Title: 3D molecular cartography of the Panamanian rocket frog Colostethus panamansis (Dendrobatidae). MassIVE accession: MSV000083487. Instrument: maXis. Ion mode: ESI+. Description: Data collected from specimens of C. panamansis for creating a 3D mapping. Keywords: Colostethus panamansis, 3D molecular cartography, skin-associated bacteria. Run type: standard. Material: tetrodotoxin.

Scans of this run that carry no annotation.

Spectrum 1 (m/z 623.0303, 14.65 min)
peakList = [(289.943, 104), (331.955, 108), (351.961, 130), (393.970, 257), (413.979, 161), (415.972, 170), (455.988, 190), (475.993, 257), (477.989, 442), (540.005, 998), (541.007, 133), (558.015, 328), (559.023, 65), (623.032, 999)]

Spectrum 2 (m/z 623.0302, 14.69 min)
peakList = [(289.943, 76), (331.955, 86), (351.960, 78), (393.969, 213), (413.974, 141), (415.971, 115), (455.987, 179), (457.986, 69), (475.992, 204), (477.989, 294), (540.004, 879), (541.007, 103), (558.015, 325), (623.032, 999)]

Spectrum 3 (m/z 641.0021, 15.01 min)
peakList = [(133.951, 212), (308.989, 219), (318.357, 208), (330.916, 295), (459.012, 256), (468.415, 215), (495.203, 224), (503.757, 226), (518.776, 212), (550.640, 205), (553.818, 240), (602.025, 999), (622.011, 249), (623.034, 228)]

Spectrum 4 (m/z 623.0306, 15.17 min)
peakList = [(289.943, 61), (331.954, 113), (351.962, 87), (393.973, 200), (413.980, 130), (415.972, 125), (455.986, 165), (457.982, 49), (475.995, 207), (477.989, 340), (540.007, 812), (541.011, 133), (558.017, 283), (623.032, 999)]

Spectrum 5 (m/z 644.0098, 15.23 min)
peakList = [(211.104, 53), (346.908, 43), (392.991, 64), (412.932, 46), (476.746, 46), (498.202, 54), (499.946, 43), (573.834, 47), (582.013, 44), (602.024, 307), (603.031, 64), (622.043, 59), (639.961, 64), (644.009, 999)]

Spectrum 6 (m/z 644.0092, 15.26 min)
peakList = [(262.060, 69), (275.092, 60), (477.771, 59), (481.961, 65), (498.349, 59), (505.724, 60), (536.794, 59), (548.801, 56), (562.009, 73), (582.020, 82), (602.023, 288), (622.026, 204), (623.042, 92), (644.006, 999)]

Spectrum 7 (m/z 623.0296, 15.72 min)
peakList = [(289.942, 71), (331.954, 119), (351.960, 81), (393.971, 215), (413.976, 146), (415.974, 125), (455.987, 207), (457.982, 75), (475.993, 191), (477.989, 333), (540.006, 948), (541.011, 91), (558.018, 273), (623.033, 999)]

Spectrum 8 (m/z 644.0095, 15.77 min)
peakList = [(96.059, 70), (102.053, 76), (120.979, 71), (145.073, 77), (158.964, 78), (186.149, 73), (291.924, 104), (330.014, 75), (451.711, 72), (499.830, 71), (593.065, 102), (602.028, 187), (639.967, 89), (644.011, 999)]

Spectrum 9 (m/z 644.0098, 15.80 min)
peakList = [(127.036, 44), (172.106, 50), (316.381, 44), (326.870, 44), (382.980, 41), (409.860, 48), (477.226, 47), (529.769, 58), (538.017, 40), (554.861, 41), (581.645, 53), (602.025, 128), (639.975, 40), (644.010, 999)]

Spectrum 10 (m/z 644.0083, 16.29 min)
peakList = [(214.074, 49), (304.848, 48), (323.800, 64), (348.017, 56), (355.971, 52), (458.790, 60), (493.742, 51), (521.830, 52), (602.020, 286), (603.020, 85), (604.034, 72), (635.991, 56), (641.012, 52), (644.005, 999)]

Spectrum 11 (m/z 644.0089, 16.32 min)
peakList = [(111.045, 53), (136.063, 61), (149.140, 55), (152.062, 46), (246.003, 53), (330.910, 45), (330.999, 44), (396.790, 55), (462.823, 45), (474.957, 49), (582.019, 60), (598.237, 48), (602.030, 246), (644.009, 999)]

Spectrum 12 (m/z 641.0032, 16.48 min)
peakList = [(136.057, 199), (164.050, 204), (286.994, 240), (378.834, 204), (403.860, 213), (441.754, 190), (442.399, 170), (473.840, 172), (483.880, 253), (550.749, 193), (556.619, 215), (602.015, 999), (620.827, 220), (622.049, 164)]

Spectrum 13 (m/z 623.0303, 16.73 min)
peakList = [(289.943, 80), (331.953, 141), (351.960, 92), (393.970, 200), (413.978, 162), (415.972, 149), (455.987, 212), (457.984, 84), (475.993, 243), (477.989, 404), (540.007, 988), (541.009, 125), (558.016, 329), (623.032, 999)]

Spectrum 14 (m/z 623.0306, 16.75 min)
peakList = [(289.944, 90), (331.954, 119), (351.959, 91), (373.963, 56), (393.971, 226), (413.976, 138), (415.971, 131), (455.986, 208), (475.995, 242), (477.990, 403), (540.006, 979), (541.010, 114), (558.017, 319), (623.032, 999)]

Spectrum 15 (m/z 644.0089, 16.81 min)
peakList = [(225.965, 50), (253.087, 55), (254.926, 52), (302.952, 61), (342.840, 47), (382.733, 52), (389.976, 77), (455.990, 96), (490.677, 66), (499.822, 52), (558.858, 61), (602.019, 163), (604.018, 49), (644.015, 999)]

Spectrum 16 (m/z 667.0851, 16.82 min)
peakList = [(152.056, 372), (227.071, 43), (389.916, 46), (421.070, 68), (442.971, 56), (461.771, 49), (477.015, 43), (513.190, 50), (525.320, 44), (530.027, 47), (540.014, 53), (622.033, 999), (623.030, 213), (624.036, 57)]

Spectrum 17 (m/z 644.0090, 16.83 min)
peakList = [(138.989, 45), (149.137, 49), (400.769, 42), (461.030, 49), (477.887, 38), (484.858, 44), (521.797, 37), (541.656, 37), (582.019, 51), (592.685, 37), (602.028, 222), (637.995, 37), (639.973, 50), (644.011, 999)]

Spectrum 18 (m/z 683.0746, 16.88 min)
peakList = [(136.039, 47), (174.037, 37), (179.042, 55), (289.976, 38), (295.971, 139), (359.935, 39), (410.836, 38), (413.389, 46), (431.932, 39), (479.727, 43), (540.007, 108), (558.015, 43), (622.030, 999), (623.023, 116)]

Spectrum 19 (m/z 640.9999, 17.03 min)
peakList = [(152.052, 675), (226.911, 419), (344.078, 391), (351.972, 458), (368.808, 463), (378.750, 580), (434.928, 536), (459.840, 441), (485.820, 430), (487.717, 480), (497.756, 524), (602.028, 999), (603.037, 781), (622.034, 452)]

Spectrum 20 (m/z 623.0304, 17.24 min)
peakList = [(289.943, 79), (331.952, 125), (351.960, 81), (393.970, 238), (413.977, 122), (415.972, 136), (455.989, 193), (457.980, 55), (475.993, 204), (477.990, 362), (540.006, 892), (541.008, 121), (558.016, 295), (623.032, 999)]

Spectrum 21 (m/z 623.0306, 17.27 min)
peakList = [(289.942, 72), (331.953, 102), (351.961, 88), (393.971, 200), (413.978, 139), (415.973, 113), (455.986, 179), (457.978, 56), (475.994, 221), (477.988, 349), (540.006, 898), (541.009, 113), (558.017, 315), (623.032, 999)]

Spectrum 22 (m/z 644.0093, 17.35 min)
peakList = [(112.049, 52), (268.986, 80), (350.910, 63), (403.056, 55), (435.380, 74), (462.998, 43), (499.109, 53), (537.995, 45), (602.023, 197), (622.056, 48), (644.009, 999)]

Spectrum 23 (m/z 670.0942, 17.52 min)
peakList = [(152.058, 137), (176.992, 50), (329.811, 47), (332.973, 45), (351.944, 47), (360.876, 51), (396.960, 45), (405.778, 43), (539.997, 89), (558.075, 66), (582.147, 44), (622.031, 999), (623.031, 353), (624.033, 45)]

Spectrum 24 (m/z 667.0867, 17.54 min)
peakList = [(152.058, 195), (287.841, 39), (380.997, 46), (386.946, 39), (453.034, 39), (477.990, 98), (479.985, 41), (480.952, 44), (540.007, 116), (559.831, 53), (621.867, 47), (622.027, 999), (623.039, 203), (624.037, 63)]

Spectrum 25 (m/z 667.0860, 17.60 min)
peakList = [(122.995, 40), (152.060, 115), (248.982, 35), (331.977, 40), (376.836, 39), (454.859, 56), (477.979, 34), (500.733, 39), (511.724, 38), (541.036, 40), (558.024, 45), (622.029, 999), (623.028, 126), (624.013, 57)]

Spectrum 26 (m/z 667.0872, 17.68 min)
peakList = [(152.059, 142), (304.844, 39), (384.784, 31), (469.801, 39), (520.000, 38), (521.870, 44), (539.986, 36), (558.033, 38), (622.031, 999), (623.043, 111), (624.039, 31)]

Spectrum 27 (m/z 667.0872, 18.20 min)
peakList = [(152.056, 61), (303.889, 40), (393.975, 36), (411.451, 35), (413.983, 33), (452.671, 34), (507.688, 37), (540.006, 151), (540.998, 36), (557.954, 32), (584.652, 39), (622.030, 999), (623.034, 235), (624.055, 52)]

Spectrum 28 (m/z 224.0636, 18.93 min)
peakList = [(99.048, 705), (105.064, 491), (107.046, 438), (123.078, 518), (149.021, 609), (165.071, 475), (168.049, 588), (175.988, 395), (178.139, 726), (184.199, 390), (190.998, 550), (207.030, 999), (209.016, 507), (211.023, 401)]

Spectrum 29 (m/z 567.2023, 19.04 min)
peakList = [(147.106, 74), (151.122, 93), (164.034, 73), (185.082, 89), (189.101, 77), (235.127, 78), (322.094, 84), (367.166, 75), (400.229, 77), (477.207, 200), (478.204, 81), (507.313, 81), (564.372, 157), (567.204, 999)]

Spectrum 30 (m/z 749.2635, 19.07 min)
peakList = [(125.057, 57), (154.053, 67), (179.105, 47), (185.087, 52), (303.223, 44), (373.195, 43), (385.173, 64), (473.110, 55), (613.265, 68), (659.265, 276), (660.283, 51), (703.242, 72), (704.262, 62), (749.268, 999)]

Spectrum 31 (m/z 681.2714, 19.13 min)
peakList = [(167.106, 35), (173.083, 66), (239.091, 38), (288.164, 36), (333.173, 51), (339.235, 36), (369.186, 39), (545.270, 120), (591.280, 160), (592.295, 73), (593.268, 46), (635.273, 87), (679.454, 50), (681.274, 999)]

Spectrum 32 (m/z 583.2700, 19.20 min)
peakList = [(103.126, 40), (115.077, 48), (117.093, 49), (165.094, 62), (176.031, 42), (229.065, 44), (282.301, 44), (291.191, 57), (443.172, 42), (475.984, 55), (537.263, 100), (546.272, 39), (558.004, 47), (583.277, 999)]

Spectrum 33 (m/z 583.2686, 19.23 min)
peakList = [(109.092, 70), (149.098, 87), (177.156, 73), (207.140, 82), (249.188, 67), (255.197, 81), (267.131, 77), (288.146, 69), (295.191, 94), (310.308, 95), (431.178, 70), (558.026, 202), (581.287, 97), (583.274, 999)]

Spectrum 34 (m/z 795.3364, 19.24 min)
peakList = [(95.084, 35), (173.077, 51), (191.110, 33), (198.189, 34), (287.148, 55), (383.168, 31), (401.212, 39), (533.284, 37), (703.332, 74), (705.360, 89), (741.296, 34), (749.329, 78), (750.415, 37), (795.345, 999)]

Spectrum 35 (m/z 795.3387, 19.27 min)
peakList = [(145.089, 50), (153.060, 44), (164.918, 48), (207.100, 58), (259.090, 43), (277.225, 48), (288.149, 84), (324.156, 43), (589.842, 43), (624.348, 44), (681.334, 43), (705.337, 109), (793.482, 68), (795.343, 999)]

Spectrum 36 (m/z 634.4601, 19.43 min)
peakList = [(119.035, 89), (125.019, 86), (203.148, 89), (227.051, 138), (265.108, 123), (305.059, 87), (321.155, 88), (321.243, 138), (342.134, 80), (369.147, 78), (380.242, 103), (381.267, 79), (616.460, 96), (634.464, 999)]

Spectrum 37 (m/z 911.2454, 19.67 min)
peakList = [(103.072, 109), (118.089, 101), (225.032, 81), (355.068, 67), (356.062, 81), (418.992, 107), (429.093, 85), (554.007, 999), (555.019, 183), (642.064, 86), (686.079, 70), (909.389, 74), (909.604, 71), (911.244, 223)]

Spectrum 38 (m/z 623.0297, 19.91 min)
peakList = [(290.924, 65), (331.956, 80), (351.958, 66), (393.972, 237), (413.975, 118), (415.971, 114), (455.988, 176), (457.986, 53), (475.993, 183), (477.989, 304), (540.007, 849), (541.007, 93), (558.017, 275), (623.031, 999)]

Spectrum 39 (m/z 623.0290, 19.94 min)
peakList = [(274.934, 51), (331.954, 88), (351.960, 80), (373.967, 67), (393.971, 224), (413.975, 122), (415.970, 119), (455.988, 155), (475.994, 185), (477.988, 322), (540.006, 770), (541.008, 77), (558.017, 290), (623.031, 999)]

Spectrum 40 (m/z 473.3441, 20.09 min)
peakList = [(155.110, 40), (204.062, 62), (211.094, 30), (215.074, 39), (249.070, 31), (255.158, 30), (337.238, 37), (379.312, 30), (387.193, 36), (411.043, 34), (429.273, 31), (470.216, 41), (471.330, 207), (473.345, 999)]

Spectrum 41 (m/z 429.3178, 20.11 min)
peakList = [(126.971, 24), (131.020, 29), (137.060, 21), (158.964, 88), (166.080, 25), (223.107, 23), (226.951, 45), (268.128, 25), (331.073, 26), (371.160, 25), (382.239, 35), (385.219, 40), (427.303, 138), (429.318, 999)]

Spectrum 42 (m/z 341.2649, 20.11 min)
peakList = [(123.040, 60), (158.023, 59), (164.096, 52), (185.108, 63), (189.132, 86), (197.136, 49), (206.038, 56), (214.039, 54), (217.052, 56), (220.133, 50), (263.110, 80), (294.172, 85), (296.172, 67), (341.267, 999)]

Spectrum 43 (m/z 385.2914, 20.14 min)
peakList = [(119.085, 77), (120.082, 58), (122.986, 60), (131.010, 207), (164.998, 57), (174.050, 70), (191.054, 59), (200.032, 57), (251.026, 66), (289.219, 64), (294.076, 80), (326.131, 60), (383.273, 144), (385.295, 999)]

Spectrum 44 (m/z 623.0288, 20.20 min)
peakList = [(216.922, 362), (226.952, 273), (351.958, 92), (393.965, 260), (413.980, 122), (415.966, 143), (455.985, 175), (457.982, 144), (475.992, 106), (477.988, 368), (540.007, 862), (541.011, 176), (558.020, 174), (623.031, 999)]

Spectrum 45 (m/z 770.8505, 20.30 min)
peakList = [(158.964, 147), (226.952, 999), (227.956, 32), (294.938, 79), (362.928, 227), (430.914, 130), (498.900, 33)]

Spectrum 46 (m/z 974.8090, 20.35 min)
peakList = [(158.964, 150), (226.951, 999), (227.954, 91), (228.955, 44), (294.939, 112), (362.926, 637), (363.935, 57), (430.912, 895), (431.916, 69), (498.897, 146), (566.887, 258), (634.871, 121), (702.873, 70), (770.842, 75)]

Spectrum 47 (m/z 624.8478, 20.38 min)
peakList = [(158.965, 55), (216.922, 78), (226.949, 83), (477.986, 46), (540.009, 108), (558.016, 41), (622.029, 999), (623.029, 160)]

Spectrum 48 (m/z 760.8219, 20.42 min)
peakList = [(140.073, 60), (158.965, 67), (200.954, 178), (216.922, 604), (226.950, 999), (282.976, 75), (284.914, 113), (294.948, 86), (352.897, 135), (354.892, 67), (362.920, 145), (420.882, 175), (430.920, 89), (488.884, 90)]

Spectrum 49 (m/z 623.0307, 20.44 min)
peakList = [(158.964, 129), (216.923, 191), (226.953, 186), (331.951, 140), (393.970, 135), (395.970, 91), (413.975, 122), (415.972, 112), (455.989, 80), (475.991, 165), (477.991, 213), (540.005, 708), (558.013, 249), (623.032, 999)]

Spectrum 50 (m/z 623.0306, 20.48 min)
peakList = [(331.954, 144), (351.957, 79), (393.971, 312), (395.970, 93), (413.978, 141), (415.971, 177), (455.988, 162), (457.986, 84), (475.992, 268), (477.986, 410), (540.008, 993), (541.005, 157), (558.018, 330), (623.033, 999)]

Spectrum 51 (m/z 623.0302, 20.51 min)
peakList = [(331.955, 124), (353.955, 56), (393.971, 186), (413.977, 146), (415.973, 81), (455.987, 166), (457.981, 88), (475.993, 182), (477.988, 338), (478.990, 54), (540.007, 832), (541.008, 128), (558.015, 344), (623.032, 999)]

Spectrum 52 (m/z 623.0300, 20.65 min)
peakList = [(289.942, 52), (331.953, 105), (351.961, 80), (393.970, 227), (413.975, 143), (415.972, 146), (455.986, 170), (475.992, 210), (477.989, 350), (478.987, 54), (540.005, 881), (541.010, 107), (558.017, 294), (623.033, 999)]

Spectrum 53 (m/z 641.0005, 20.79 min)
peakList = [(303.838, 214), (318.986, 290), (382.054, 234), (396.988, 236), (431.388, 277), (472.773, 223), (491.053, 254), (517.306, 234), (541.351, 266), (553.055, 216), (602.021, 999), (603.018, 385), (622.020, 214), (623.008, 313)]
